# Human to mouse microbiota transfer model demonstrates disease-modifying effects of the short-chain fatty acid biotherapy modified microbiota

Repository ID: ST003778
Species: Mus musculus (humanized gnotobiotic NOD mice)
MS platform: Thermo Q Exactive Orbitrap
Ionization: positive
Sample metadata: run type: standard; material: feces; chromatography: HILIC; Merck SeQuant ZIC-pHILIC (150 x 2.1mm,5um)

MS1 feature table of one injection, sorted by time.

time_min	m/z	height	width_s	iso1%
7.72	372.250	2.2e5	37	-
7.72	220.061	1.6e5	12	-
7.72	316.189	1.6e5	13	-
7.72	235.913	1.2e5	9	-
7.74	316.999	6.2e5	18	-
7.74	220.170	4.4e5	53	-
7.74	251.027	2.7e5	13	-
7.74	211.035	2.4e5	14	-
7.74	124.016	2.2e5	11	-
7.74	177.128	1.9e5	30	-
7.74	126.055	1.7e5	10	-
7.74	220.133	1.3e5	8	-
7.77	203.184	5.8e5	24	-
7.77	316.118	4.9e5	12	-
7.77	537.167	3.7e5	94	-
7.77	161.097	3.5e5	39	-
7.77	177.055	2.5e5	8	-
7.77	212.057	2.3e5	5	-
7.77	176.071	2.2e5	11	-
7.77	171.100	2.1e5	4	-
7.77	248.990	1.8e5	17	-
7.77	462.350	1.6e5	4	-
7.79	184.145	2.7e5	35	-
7.79	421.175	2.7e5	14	-
7.80	227.677	7.0e5	19	-
7.80	355.223	3.1e5	21	-
7.82	331.254	8.0e5	30	-
7.82	106.086	7.1e5	12	-
7.82	212.129	2.8e5	13	-
7.83	701.494	3.6e5	34	-
7.83	405.200	3.5e5	48	-
7.85	156.063	6.8e5	10	-
7.85	139.073	2.9e5	14	-
7.85	145.986	2.7e5	21	-
7.85	196.078	2.3e5	14	-
7.87	119.060	6.3e5	21	-
7.87	165.066	5.4e5	15	-
7.87	229.155	3.1e5	21	-
7.87	153.066	2.4e5	14	-
7.87	92.042	1.8e5	39	-
7.87	229.182	1.6e5	8	-
7.88	351.752	4.4e5	14	-
7.88	160.097	3.9e5	30	-
7.88	679.452	2.7e5	22	-
7.88	130.086	2.6e5	24	-
7.88	209.102	2.6e5	19	-
7.88	114.066	1.7e5	26	-
7.90	379.010	7.2e5	21	-
7.90	212.075	5.5e5	23	-
7.90	173.045	4.7e5	9	-
7.90	261.121	3.6e5	18	-
7.90	134.060	3.5e5	16	-
7.90	127.047	2.7e5	6	-
7.90	125.033	2.5e5	9	-
7.90	246.134	2.0e5	16	-
7.91	357.028	3.9e5	22	-
7.91	150.067	3.8e5	14	-
7.91	340.302	3.2e5	32	-
7.91	252.048	2.1e5	5	-
7.91	392.288	1.6e5	11	-
7.93	124.020	7.0e5	7	-
7.93	146.060	6.0e5	15	-
7.93	464.153	4.8e5	15	-
7.93	168.090	4.2e5	7	-
7.93	238.069	3.7e5	8	-
7.93	300.707	3.7e5	10	-
7.93	227.188	2.8e5	25	-
7.93	151.097	2.1e5	21	-
7.93	252.145	2.0e5	42	-
7.94	214.100	6.1e5	18	-
7.94	309.023	5.1e5	15	-
7.94	88.076	3.3e5	72	-
7.94	114.032	2.9e5	13	-
7.94	484.134	2.4e5	13	-
7.94	150.075	2.3e5	4	-
7.94	140.071	2.0e5	17	-
7.96	216.087	8.0e5	28	-
7.96	238.094	7.8e5	17	-
7.96	168.078	7.5e5	11	-
7.96	669.085	5.6e5	15	-
7.96	214.048	4.7e5	9	-
7.96	212.117	4.2e5	9	-
7.96	421.174	2.8e5	8	-
7.97	150.035	5.8e5	10	-
7.97	212.062	5.2e5	10	-
7.97	347.095	4.9e5	22	-
7.97	335.046	4.2e5	19	-
7.97	150.043	4.2e5	12	-
7.97	690.226	3.7e5	9	-
7.97	168.008	3.5e5	12	-
7.97	150.071	3.1e5	6	-
7.97	212.123	3.0e5	10	-
7.97	209.069	2.7e5	21	-
7.97	730.199	2.7e5	8	-
7.97	212.078	2.5e5	9	-
7.97	215.094	2.4e5	31	-
7.97	517.094	2.4e5	7	-
7.97	195.102	2.1e5	25	-
7.99	142.087	5.6e5	19	-
7.99	537.098	3.6e5	11	-
